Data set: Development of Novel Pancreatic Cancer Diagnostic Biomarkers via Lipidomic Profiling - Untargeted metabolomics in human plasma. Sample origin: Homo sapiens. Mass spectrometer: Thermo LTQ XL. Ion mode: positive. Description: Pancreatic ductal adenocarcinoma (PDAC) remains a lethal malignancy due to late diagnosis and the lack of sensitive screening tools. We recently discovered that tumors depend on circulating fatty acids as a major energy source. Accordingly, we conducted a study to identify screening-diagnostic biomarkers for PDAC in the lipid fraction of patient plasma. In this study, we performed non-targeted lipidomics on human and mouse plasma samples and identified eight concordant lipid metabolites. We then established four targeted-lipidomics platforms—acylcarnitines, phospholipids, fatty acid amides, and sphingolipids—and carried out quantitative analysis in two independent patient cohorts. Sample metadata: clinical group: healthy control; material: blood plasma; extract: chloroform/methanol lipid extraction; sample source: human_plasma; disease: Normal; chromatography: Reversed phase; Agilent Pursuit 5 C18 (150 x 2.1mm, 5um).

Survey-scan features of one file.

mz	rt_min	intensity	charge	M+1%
275.256	3.74	4.0e5	-	-
520.337	3.78	1.0e7	1	28
200.200	3.78	1.0e6	-	-
542.319	3.80	1.0e6	-	-
303.230	3.81	1.4e6	-	-
325.212	3.81	4.3e5	-	-
344.256	3.88	2.1e6	-	-
327.230	3.88	1.2e6	-	-
349.212	3.88	9.9e5	-	-
316.319	3.89	1.0e6	-	-
315.251	3.90	4.9e5	-	-
281.171	3.90	4.2e5	-	-
546.352	3.92	4.5e5	-	-
518.319	3.96	1.2e6	1	26
496.337	3.97	2.4e7	1	26
242.246	4.05	4.9e5	-	-
522.352	4.08	8.9e6	1	28
544.335	4.10	1.1e6	-	-
372.308	4.11	4.4e5	-	-
214.252	4.15	7.7e5	-	-
281.171	4.15	5.7e5	-	-
480.342	4.16	2.5e6	-	-
278.244	4.17	1.2e6	-	-
256.262	4.18	1.0e7	1	17
325.308	4.18	2.3e6	-	-
343.319	4.18	1.3e6	-	-
365.300	4.18	8.3e5	-	-
331.282	4.18	6.1e5	-	-
348.309	4.18	5.7e5	-	-
510.353	4.21	1.5e6	-	-
482.358	4.25	3.3e6	1	25
282.278	4.26	6.2e6	1	18
353.265	4.26	1.4e6	-	-
269.225	4.26	1.3e6	-	-
304.259	4.26	1.2e6	-	-
228.231	4.28	1.5e7	1	16
303.288	4.29	7.8e5	-	-
351.228	4.29	6.4e5	-	-
346.272	4.30	1.8e6	-	-
508.374	4.31	9.3e5	-	-
348.309	4.33	5.8e5	-	-
331.283	4.33	5.1e5	-	-
230.247	4.34	1.6e6	-	-
283.273	4.36	1.7e6	-	-
135.101	4.37	5.6e5	-	-
260.192	4.37	4.0e5	-	-
374.324	4.38	4.6e5	-	-
546.350	4.39	4.2e6	1	27
526.374	4.40	4.2e5	-	-
524.368	4.42	8.1e6	1	29
228.194	4.43	4.3e5	-	-
199.168	4.43	2.9e5	-	-
318.314	4.48	8.4e5	-	-
195.035	4.49	3.9e5	-	-
316.319	4.50	1.2e6	-	-
300.288	4.50	5.3e5	-	-
242.247	4.50	3.4e6	-	-
228.195	4.52	7.8e5	-	-
270.278	4.54	6.9e6	1	20
292.260	4.54	7.8e5	-	-
281.171	4.55	5.3e5	-	-
306.275	4.62	1.0e7	1	19
353.265	4.62	7.9e5	-	-
284.293	4.63	8.3e6	1	17
413.264	4.64	9.7e6	1	25
149.022	4.64	1.0e6	-	-
391.282	4.66	1.9e7	1	26
332.291	4.69	6.5e6	-	-
381.296	4.69	3.8e6	-	-
473.316	4.69	1.6e6	-	-
310.309	4.70	9.1e6	1	22
371.314	4.70	3.5e6	-	-
393.296	4.70	1.4e6	-	-
510.389	4.70	1.3e6	-	-
376.340	4.71	1.7e6	-	-
312.325	4.72	2.9e6	-	-
256.262	4.75	2.4e7	1	17
284.293	4.76	3.8e5	-	-
336.325	4.81	9.2e5	-	-
311.304	4.83	1.8e6	1	18
199.168	4.85	2.6e5	-	-
388.340	4.85	2.3e5	-	-
219.173	4.85	2.2e5	-	-
104.114	4.86	4.0e5	-	-
185.116	4.88	2.0e5	-	-
135.101	4.89	5.3e5	-	-
325.309	4.90	4.3e5	-	-
195.035	4.90	4.0e5	-	-
260.192	4.90	3.4e5	-	-
281.171	4.93	4.5e5	-	-
371.313	4.94	2.4e5	-	-
230.246	4.95	3.5e5	-	-
419.313	4.95	2.9e5	-	-
157.083	4.95	2.6e5	-	-
298.309	5.00	1.0e7	1	21
270.278	5.00	5.9e6	1	17
774.561	5.00	3.0e5	-	-
320.291	5.01	1.5e6	1	19
312.325	5.04	5.7e5	-	-
282.278	5.05	3.5e5	-	-
424.340	5.11	5.5e5	-	-
360.322	5.13	5.0e6	1	22
338.340	5.13	2.2e7	1	23
457.339	5.13	2.5e6	1	26
98.983	5.14	9.3e5	-	-
435.358	5.15	1.6e7	1	26
323.233	5.16	1.4e6	-	-
340.355	5.22	3.4e6	1	24
362.337	5.22	9.1e5	-	-
284.293	5.26	3.5e7	1	21
368.387	5.30	3.3e5	-	-
298.309	5.31	1.4e6	1	18
230.247	5.33	2.3e5	-	-
185.109	5.47	1.7e5	-	-
83.046	5.48	2.4e5	-	-
281.171	5.50	5.6e5	-	-
195.035	5.50	5.5e5	-	-
157.083	5.50	3.1e5	-	-
372.291	5.50	2.7e5	-	-
244.262	5.50	2.6e5	-	-
276.215	5.50	2.0e5	-	-
199.168	5.50	1.8e5	-	-
308.293	5.50	5.3e5	-	-
298.309	5.52	2.9e5	-	-
185.092	5.54	2.5e5	-	-
312.325	5.56	4.8e5	-	-
429.370	5.58	1.9e6	1	29
469.362	5.59	3.3e5	-	-
396.418	5.61	8.8e5	-	-
340.355	5.62	9.0e5	-	-
260.192	5.62	3.7e5	-	-
531.405	5.63	5.5e5	-	-
135.101	5.65	5.5e5	-	-
104.114	5.65	3.5e5	-	-
366.371	5.65	7.2e5	-	-
209.050	5.65	4.4e5	-	-
326.340	5.65	3.2e5	-	-
149.116	5.65	2.3e5	-	-
675.540	5.70	1.9e6	1	38
199.168	5.75	1.7e5	-	-
322.309	5.76	2.5e5	-	-
701.556	5.81	1.6e6	1	40
312.324	5.82	5.0e5	-	-
396.418	5.84	5.0e5	-	-
185.099	5.87	1.5e5	-	-
442.351	5.91	5.6e5	-	-
410.433	5.91	1.7e5	-	-
185.104	5.91	1.7e5	-	-
391.282	5.91	1.7e5	-	-
276.215	5.91	1.6e5	-	-
429.370	5.94	1.6e5	-	-
730.534	5.96	1.6e5	-	-
689.555	5.97	6.1e5	1	40
185.110	5.97	1.7e5	-	-
276.215	6.02	1.5e5	-	-
756.550	6.03	2.4e5	-	-
780.550	6.10	5.5e5	1	45
424.449	6.20	5.5e5	1	27
782.566	6.20	2.6e5	-	-
756.549	6.22	1.5e5	-	-
680.477	6.24	1.6e5	-	-
663.450	6.25	7.8e5	1	45
400.340	6.25	1.6e5	-	-
115.260	6.25	1.2e5	-	-
703.571	6.27	3.1e6	1	42
806.565	6.38	5.9e5	1	48
149.116	6.38	7.3e4	-	-
199.168	6.39	8.6e4	-	-
732.550	6.40	1.3e5	-	-
729.587	6.40	1.3e5	-	-
185.116	6.43	6.6e4	-	-
782.567	6.45	9.9e5	1	41
62.067	6.50	6.1e4	-	-
808.581	6.52	8.8e4	-	-
758.566	6.57	1.3e6	1	44
115.250	6.61	7.0e4	-	-
242.283	6.70	4.5e5	-	-
209.051	6.71	2.0e5	-	-
185.092	6.71	1.2e5	-	-
195.035	6.72	1.5e5	-	-
379.352	6.74	1.2e6	1	20
429.370	6.74	2.1e5	-	-
149.116	6.74	1.0e5	-	-
784.581	6.86	9.9e5	1	45
792.586	6.86	4.6e5	-	-
61.064	6.88	3.4e6	-	-
818.601	6.88	4.4e5	-	-
810.596	6.88	2.6e5	-	-
369.349	6.91	2.2e6	1	32
742.570	6.91	1.7e6	1	43
452.480	6.91	6.6e5	1	35
772.580	6.91	2.9e5	-	-
768.587	6.93	2.3e6	1	44
426.355	6.93	9.8e5	-	-
104.114	6.95	2.5e5	-	-
794.601	6.95	3.6e5	-	-
209.050	7.00	2.1e5	-	-
195.035	7.00	1.5e5	-	-
185.092	7.00	1.0e5	-	-
731.603	7.01	2.8e5	1	45
734.565	7.02	1.3e5	-	-
834.596	7.03	1.3e5	-	-
760.581	7.10	1.0e6	1	44
762.587	7.13	1.0e5	-	-
62.067	7.14	5.3e4	-	-
811.600	7.22	2.3e5	-	-
810.596	7.25	4.4e5	-	-
281.171	7.27	1.0e5	-	-
185.092	7.28	1.4e5	-	-
786.597	7.35	8.7e5	1	46
199.168	7.45	9.6e4	-	-
744.587	7.50	1.4e5	-	-
185.097	7.50	2.2e5	-	-
258.278	7.52	1.4e6	1	17
157.083	7.52	2.2e5	-	-
143.045	7.53	1.8e5	-	-
812.613	7.64	2.2e5	-	-
185.092	7.68	1.8e5	-	-
83.046	7.71	1.6e5	-	-
746.603	7.72	2.1e5	-	-
480.512	7.73	1.2e6	1	34
636.554	7.74	1.5e5	-	-
149.116	7.78	1.5e5	-	-
391.282	7.78	1.5e5	-	-
276.215	7.81	1.5e5	-	-
796.618	7.83	2.2e5	-	-
199.168	7.84	1.4e5	-	-
759.633	7.93	3.5e5	1	44
785.649	7.93	2.0e5	-	-
143.045	7.95	3.2e5	-	-
157.060	7.95	1.5e5	-	-
185.092	7.96	4.9e5	-	-
115.014	7.96	1.7e5	-	-
421.398	7.96	1.5e5	-	-
788.612	8.02	3.6e5	1	48
811.665	8.17	4.2e5	1	50
494.527	8.22	1.7e5	-	-
185.092	8.29	2.4e5	-	-
195.035	8.32	3.6e5	-	-
276.215	8.32	2.2e5	-	-
258.278	8.35	1.1e6	1	16
260.192	8.35	3.5e5	-	-
612.553	8.36	2.6e5	-	-
325.308	8.36	1.6e5	-	-
185.096	8.38	3.4e5	-	-
369.349	8.41	6.5e5	-	-
391.282	8.41	2.7e5	-	-
149.116	8.41	1.8e5	-	-
259.189	8.43	2.3e6	-	-
157.082	8.43	3.2e5	-	-
83.046	8.43	2.2e5	-	-
279.157	8.43	1.7e5	-	-
638.568	8.43	2.3e5	-	-
799.665	8.48	2.1e5	-	-
773.649	8.48	1.9e5	-	-
647.455	8.60	5.3e5	1	41
115.014	8.61	2.3e5	-	-
272.293	8.69	4.6e5	-	-
508.542	8.70	1.3e6	1	36
281.171	8.77	1.1e6	-	-
466.496	8.84	2.7e5	-	-
171.098	8.85	1.9e5	-	-
813.681	8.98	5.1e5	-	-
787.665	8.98	2.5e5	-	-
814.684	9.02	2.6e5	-	-
157.065	9.06	2.0e5	-	-
157.061	9.17	2.9e5	-	-
100.998	9.17	2.6e5	-	-
115.014	9.18	3.4e5	-	-
463.445	9.33	4.9e5	-	-
104.114	9.36	1.6e5	-	-
272.293	9.36	2.0e5	-	-
260.192	9.45	2.6e5	-	-
276.215	9.54	1.8e5	-	-
391.282	9.55	2.4e5	-	-
279.158	9.55	1.6e5	-	-
157.061	9.65	3.0e5	-	-
100.998	9.68	2.9e5	-	-
391.282	9.86	1.9e5	-	-
536.573	10.06	5.8e5	-	-
270.314	10.13	3.1e6	1	19
258.278	10.16	6.9e5	-	-
226.950	10.21	2.7e5	-	-
494.527	10.22	3.4e5	-	-
157.061	10.27	2.7e5	-	-
286.309	10.32	7.7e6	1	19
157.061	10.41	2.3e5	-	-
815.697	10.47	2.5e5	-	-
391.282	10.64	2.1e5	-	-
157.061	10.68	2.5e5	-	-
100.998	10.69	2.3e5	-	-
391.282	10.84	2.1e5	-	-
209.051	11.06	8.9e5	-	-
260.192	11.06	3.2e5	-	-
157.061	11.16	2.2e5	-	-
369.349	11.46	5.0e5	-	-
391.282	11.57	2.3e5	-	-
158.963	11.78	3.3e5	-	-
100.998	11.82	2.1e5	-	-
157.061	11.82	2.6e5	-	-
522.558	11.97	6.6e5	-	-
287.312	12.05	2.5e5	-	-
367.334	12.60	2.2e6	-	-
368.337	12.62	6.2e5	-	-
687.566	12.66	3.2e5	-	-
369.349	12.71	1.0e6	1	34
279.230	12.71	2.9e5	-	-
391.282	12.88	2.3e5	-	-
287.312	13.70	2.6e5	-	-
195.035	13.72	2.6e5	-	-
282.174	13.98	2.3e5	-	-
157.061	14.18	3.6e5	-	-
533.524	14.20	1.3e6	-	-
534.527	14.23	4.0e5	-	-
410.470	14.24	3.6e5	-	-
100.998	14.24	3.1e5	-	-
550.589	14.25	4.2e5	-	-
143.045	14.36	8.0e5	-	-
353.264	14.54	3.6e5	-	-
115.014	14.63	4.3e5	-	-
391.282	14.72	2.3e5	-	-
391.282	14.81	2.0e5	-	-
282.174	14.86	2.5e5	-	-
282.174	15.00	2.1e5	-	-
391.282	15.06	1.8e5	-	-
282.174	15.12	2.1e5	-	-
282.174	15.33	2.3e5	-	-
282.174	15.77	1.8e5	-	-
282.174	16.08	2.1e5	-	-
282.174	16.54	2.1e5	-	-
282.174	16.72	2.5e5	-	-
282.174	16.86	2.1e5	-	-
185.092	17.06	1.1e6	-	-
438.501	17.18	5.8e5	-	-
195.035	17.32	6.1e5	-	-
171.098	17.46	3.6e5	-	-
90.976	17.55	3.0e6	-	-
362.924	17.55	7.2e5	-	-
226.950	17.56	4.4e6	-	-
83.046	17.56	4.3e6	-	-
158.963	17.56	3.5e6	-	-
157.082	17.56	1.2e6	-	-
294.937	17.56	9.8e5	-	-
171.098	17.56	4.2e5	-	-
259.189	17.73	2.2e6	-	-
152.946	17.74	7.6e5	-	-
205.073	17.78	1.7e7	1	8
145.016	17.78	1.5e7	-	-
274.974	17.78	1.5e6	-	-
163.027	17.78	8.2e5	-	-
191.022	17.79	2.9e6	-	-
161.065	17.79	1.8e6	-	-
177.042	17.79	1.6e6	-	-
189.096	17.81	9.8e6	1	11
129.039	17.81	2.1e6	-	-
258.997	17.81	9.2e5	-	-
152.946	17.88	5.3e5	-	-
103.111	18.02	1.6e7	-	-
121.121	18.23	3.3e7	-	-
199.168	18.36	3.7e5	-	-
152.946	18.53	3.3e5	-	-
121.121	18.63	3.6e7	-	-
152.946	18.88	3.4e5	-	-
121.121	19.25	3.1e7	-	-
199.168	19.30	3.8e5	-	-
199.168	19.59	3.5e5	-	-
121.121	19.62	3.4e7	-	-
